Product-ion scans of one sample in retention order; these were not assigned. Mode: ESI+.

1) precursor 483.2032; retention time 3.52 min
above 30% of base peak: [59.0499,232.1081,338.1497]
5-30%: [74.0971,117.0914,209.1288]
below 5%: [57.0342,111.8932]

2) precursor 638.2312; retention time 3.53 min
above 30% of base peak: [74.0971]
5-30%: [183.1620,219.1502,219.1754]
below 5%: [304.7262]

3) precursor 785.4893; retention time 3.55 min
above 30% of base peak: [74.0970,183.1624,185.1593]
5-30%: [147.1852,292.2270,403.2890]
below 5%: [133.1624,392.9868]

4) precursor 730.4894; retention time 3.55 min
above 30% of base peak: [74.0971,183.1624]
5-30%: [147.1857,185.1595]
below 5%: [292.2284]

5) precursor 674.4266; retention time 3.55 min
above 30% of base peak: [74.0971,183.1624]
5-30%: [147.1854,185.1595]

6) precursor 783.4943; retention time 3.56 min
above 30% of base peak: [74.0971,183.1626]
5-30%: [147.1860,185.1591,292.2290,401.2948,403.2888]
below 5%: [303.3110,496.5959]

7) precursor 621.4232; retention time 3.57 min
above 30% of base peak: [74.0971,183.1624]
5-30%: [147.1857,185.1594]

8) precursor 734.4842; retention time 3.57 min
above 30% of base peak: [74.0971,183.1624,185.1594]
5-30%: [147.1857]
below 5%: [184.1655]

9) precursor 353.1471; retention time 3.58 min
above 30% of base peak: [325.1448,353.1451]
5-30%: [74.0971,84.0435,153.0409,223.2732,236.1066]

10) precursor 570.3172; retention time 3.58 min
above 30% of base peak: [74.0971,132.0552]
5-30%: [96.0788,134.0518,183.1624,205.1450,241.1207,243.1165,303.3211]
below 5%: [96.1260]

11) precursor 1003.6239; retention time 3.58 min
above 30% of base peak: [74.0971,183.1624,185.1593]
5-30%: [147.1853,224.9143,292.2297,401.2936,403.2916,405.2888]
below 5%: [73.8823,93.9496,371.9128,412.9070,820.2414,955.6779]

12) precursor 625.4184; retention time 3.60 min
above 30% of base peak: [74.0971,185.1595]
5-30%: [147.1857,183.1624]

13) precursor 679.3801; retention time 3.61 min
above 30% of base peak: [74.0971,132.0552]
5-30%: [96.0789,134.0523,183.1624,185.1596,205.1445,222.1999,241.1212,243.1177,350.1873,352.1822]
below 5%: [147.1862]

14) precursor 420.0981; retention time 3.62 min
above 30% of base peak: [74.0970]
5-30%: [57.0706,164.0454,175.0615,231.1236,303.1107,374.1606]
below 5%: [261.0783]

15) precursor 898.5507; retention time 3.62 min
above 30% of base peak: [74.0971,183.1622,185.1595]
5-30%: [119.9411,142.1362,147.1859,184.1655,292.2263,401.2866,403.2901,405.2877,465.5411]
below 5%: [134.0959]

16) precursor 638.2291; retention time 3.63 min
above 30% of base peak: [74.0971]
5-30%: [183.1618,219.2438]
below 5%: [503.6649]

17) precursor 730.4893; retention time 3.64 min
above 30% of base peak: [74.0971,183.1623]
5-30%: [147.1857,185.1593]
below 5%: [292.2282]

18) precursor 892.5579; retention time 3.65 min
above 30% of base peak: [74.0971,183.1623]
5-30%: [147.1857,185.1592,292.2282,401.2937,403.2911]

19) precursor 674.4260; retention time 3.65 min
above 30% of base peak: [74.0971,183.1624]
5-30%: [147.1856,185.1595,219.9142]

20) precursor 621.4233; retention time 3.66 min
above 30% of base peak: [74.0970,183.1623]
5-30%: [147.1857,185.1593]

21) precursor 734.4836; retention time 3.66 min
above 30% of base peak: [74.0971,183.1624,185.1594]
5-30%: [147.1857]
below 5%: [217.8556,294.2243]

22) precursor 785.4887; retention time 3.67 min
above 30% of base peak: [74.0971,183.1624,185.1595]
5-30%: [147.1855,292.2292,294.2250,303.3312,403.2914]
below 5%: [417.9565]

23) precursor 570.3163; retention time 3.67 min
above 30% of base peak: [74.0971,132.0552,134.0523]
5-30%: [96.0785,183.1617,205.1436,220.0676,243.1178,303.3318]
below 5%: [185.1592,220.0429,241.1209]

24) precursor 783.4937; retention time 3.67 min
above 30% of base peak: [74.0971,183.1625]
5-30%: [147.1861,185.1599,220.2425,292.2277,401.2935,403.2904]
below 5%: [294.2229]

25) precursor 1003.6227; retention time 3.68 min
above 30% of base peak: [74.0971,183.1624,403.2902]
5-30%: [147.1854,185.1587,217.8000,292.2290,303.3293,401.2935]
below 5%: [228.9790,451.7989,696.3702]

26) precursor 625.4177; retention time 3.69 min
above 30% of base peak: [74.0971,185.1595]
5-30%: [147.1858,183.1624]

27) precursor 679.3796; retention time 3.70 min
above 30% of base peak: [74.0971,132.0552]
5-30%: [96.0788,134.0521,147.1859,183.1624,185.1591,205.1441,241.1208,243.1183,303.3405,350.1853,352.1834]
below 5%: [207.1412]

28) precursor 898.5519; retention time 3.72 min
above 30% of base peak: [74.0971,183.1624,185.1595]
5-30%: [147.1852,294.2252,403.2888,405.2878,468.9892,580.3827,805.4066]

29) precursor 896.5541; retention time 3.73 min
above 30% of base peak: [74.0971,183.1624,185.1594]
5-30%: [147.1857,218.1234,294.2252,401.2924,403.2913,405.2878]
below 5%: [218.1497]

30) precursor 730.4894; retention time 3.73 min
above 30% of base peak: [74.0971,183.1624]
5-30%: [147.1857,185.1594]
below 5%: [292.2282]

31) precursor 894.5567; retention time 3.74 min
above 30% of base peak: [74.0971,183.1624,185.1594]
5-30%: [147.1858,294.2257,401.2936,403.2911]
below 5%: [292.2283,405.2856]

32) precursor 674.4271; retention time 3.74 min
above 30% of base peak: [74.0971,183.1625]
5-30%: [147.1858,185.1596]

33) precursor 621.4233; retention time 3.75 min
above 30% of base peak: [74.0971,183.1624]
5-30%: [147.1856,185.1594]

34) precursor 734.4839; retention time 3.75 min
above 30% of base peak: [74.0971,183.1624,185.1594]
5-30%: [147.1856]

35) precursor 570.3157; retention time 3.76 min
above 30% of base peak: [74.0970,132.0552]
5-30%: [96.0785,134.0524,183.1621,205.1434,241.1210,303.3371]
below 5%: [537.9329,547.7978]

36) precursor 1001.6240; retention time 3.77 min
above 30% of base peak: [74.0971,183.1625,401.2941]
5-30%: [147.1859,185.1598,292.2292,403.2904]
below 5%: [294.2250]

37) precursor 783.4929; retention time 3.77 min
above 30% of base peak: [74.0971,183.1626]
5-30%: [147.1855,185.1598,292.2281,303.3202,401.2928,403.2896]

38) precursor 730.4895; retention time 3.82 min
above 30% of base peak: [74.0971,183.1624]
5-30%: [147.1857,185.1594]

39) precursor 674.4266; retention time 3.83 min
above 30% of base peak: [74.0971,183.1625]
5-30%: [70.0657,147.1857,185.1593,219.1778]
below 5%: [59.0498,303.3247]

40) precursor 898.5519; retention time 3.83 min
above 30% of base peak: [74.0971,183.1624,185.1593]
5-30%: [147.1854,224.7798,294.2251,403.2903,405.2883]

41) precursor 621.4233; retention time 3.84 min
above 30% of base peak: [74.0971,183.1623]
5-30%: [147.1856,185.1594]

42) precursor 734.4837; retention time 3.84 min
above 30% of base peak: [74.0971,183.1624,185.1593]
5-30%: [59.0498,147.1856]

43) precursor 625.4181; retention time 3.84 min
above 30% of base peak: [74.0971,185.1595]
5-30%: [147.1853,183.1625]

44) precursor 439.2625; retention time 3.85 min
above 30% of base peak: [74.0971]
5-30%: [57.0706,227.0809,294.1595]
below 5%: [199.0859]

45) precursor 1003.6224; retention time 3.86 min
above 30% of base peak: [74.0970,183.1623]
5-30%: [147.1854,185.1588,303.3346,401.2935,403.2909]
below 5%: [163.0077,378.1659,405.2895,784.4611]

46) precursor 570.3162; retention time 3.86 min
above 30% of base peak: [74.0971,132.0552]
5-30%: [96.0786,134.0521,183.1614,205.1436,303.3241]
below 5%: [147.1850,243.1178]

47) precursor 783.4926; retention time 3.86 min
above 30% of base peak: [74.0971,183.1624]
5-30%: [147.1858,185.1599,292.2282,321.3723,401.2936,403.2929,537.9377,756.4153,783.5015]
below 5%: [70.0256,74.9150,590.5424]

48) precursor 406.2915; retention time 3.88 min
above 30% of base peak: [74.0971]
5-30%: [70.0658,75.1003,147.1850,221.7655,247.1072]

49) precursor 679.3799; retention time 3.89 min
above 30% of base peak: [74.0971,132.0551]
5-30%: [96.0789,134.0521,147.1850,183.1628,185.1589,205.1442,241.1209,350.1867,352.1850]
below 5%: [243.1183]

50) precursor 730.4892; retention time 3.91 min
above 30% of base peak: [74.0971,183.1624]
5-30%: [147.1857,185.1594,292.2285]

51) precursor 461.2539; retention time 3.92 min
above 30% of base peak: [74.0971]
5-30%: [57.0705,132.0554]

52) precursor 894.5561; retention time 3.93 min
above 30% of base peak: [74.0971,183.1624,185.1595]
5-30%: [147.1858,292.2285,294.2250,401.2939,403.2906]
below 5%: [405.2900]

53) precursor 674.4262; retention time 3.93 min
above 30% of base peak: [74.0971,183.1625]
5-30%: [147.1858,185.1599,219.1925,219.2184]
below 5%: [57.0343]

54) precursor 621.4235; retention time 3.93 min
above 30% of base peak: [74.0970,183.1623]
5-30%: [147.1857,185.1593]

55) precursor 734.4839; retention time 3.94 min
above 30% of base peak: [74.0971,183.1624,185.1594]
5-30%: [147.1857,217.2623]
below 5%: [184.1658]

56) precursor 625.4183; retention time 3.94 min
above 30% of base peak: [74.0971,185.1594]
5-30%: [147.1857,183.1624]

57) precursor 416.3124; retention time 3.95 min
above 30% of base peak: [74.0971]
5-30%: [57.0708,283.1229]
below 5%: [284.1308]

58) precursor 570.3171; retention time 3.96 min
above 30% of base peak: [74.0971,132.0552]
5-30%: [96.0785,134.0521,183.1613,205.1442,241.1210]
below 5%: [207.1399,243.1182]

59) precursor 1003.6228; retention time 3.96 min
above 30% of base peak: [74.0971,183.1624,185.1591]
5-30%: [147.1858,292.2280,303.3386,401.2941,403.2910]
below 5%: [201.8110]

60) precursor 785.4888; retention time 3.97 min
above 30% of base peak: [74.0970,183.1622,185.1595]
5-30%: [147.1853,294.2249,403.2926]
below 5%: [202.2454,292.2314,325.3362,519.3085,687.5186]

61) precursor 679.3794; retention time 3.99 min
above 30% of base peak: [74.0971,132.0552]
5-30%: [96.0787,134.0522,147.1856,183.1624,185.1598,205.1447,241.1215,243.1191,350.1852,352.1829]

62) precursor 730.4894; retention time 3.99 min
above 30% of base peak: [74.0971,183.1624]
5-30%: [147.1857,185.1595]
below 5%: [292.2285]

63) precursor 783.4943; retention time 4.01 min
above 30% of base peak: [74.0971,183.1624]
5-30%: [147.1853,185.1589,292.2279,401.2911]
below 5%: [69.0307,396.1843,403.2905]

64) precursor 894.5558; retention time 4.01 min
above 30% of base peak: [74.0971,183.1625,185.1594]
5-30%: [147.1858,294.2271,401.2943,403.2917]
below 5%: [292.2269,405.2877]

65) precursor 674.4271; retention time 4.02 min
above 30% of base peak: [74.0971,183.1623]
5-30%: [147.1852,185.1595,219.8354]
below 5%: [219.8095]

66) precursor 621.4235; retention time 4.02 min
above 30% of base peak: [74.0971,183.1624]
5-30%: [147.1857,185.1593]

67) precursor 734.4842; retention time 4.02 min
above 30% of base peak: [74.0971,183.1624,185.1593]
5-30%: [147.1857]
below 5%: [294.2239]

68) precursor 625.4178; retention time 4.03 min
above 30% of base peak: [74.0970,185.1593]
5-30%: [147.1856,183.1625]
below 5%: [75.1002,220.9014]

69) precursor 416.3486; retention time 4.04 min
above 30% of base peak: [74.0970]
5-30%: [57.0707,86.0970,184.1699,212.1650]

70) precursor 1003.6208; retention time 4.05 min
above 30% of base peak: [74.0970,183.1624,401.2940,403.2932]
5-30%: [147.1852,185.1595,292.2271,303.3176,347.6724,356.2116,669.2159]
below 5%: [417.8605]

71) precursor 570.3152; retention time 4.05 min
above 30% of base peak: [74.0970,132.0553]
5-30%: [96.0788,134.0523,183.1620,205.1431,218.2489,241.1216]

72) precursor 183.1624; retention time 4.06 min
above 30% of base peak: [74.0971,113.9640,131.9745]
5-30%: [56.9429,57.0706,70.0659,72.9378,90.9482,141.9588,155.1178,155.9750,159.9693]
below 5%: [138.1278,148.9773,177.9569]

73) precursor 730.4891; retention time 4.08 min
above 30% of base peak: [74.0970,183.1623]
5-30%: [147.1856,185.1592]
below 5%: [292.2282]

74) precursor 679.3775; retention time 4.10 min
above 30% of base peak: [74.0970,132.0551]
5-30%: [96.0787,134.0522,183.1621,185.1592,205.1449,241.1203,243.1187,350.1862,352.1820]

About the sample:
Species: Bacillus subtilis
This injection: treatment: asulam
Project: ChemProp2-Xenobiotic Metabolism
Accession: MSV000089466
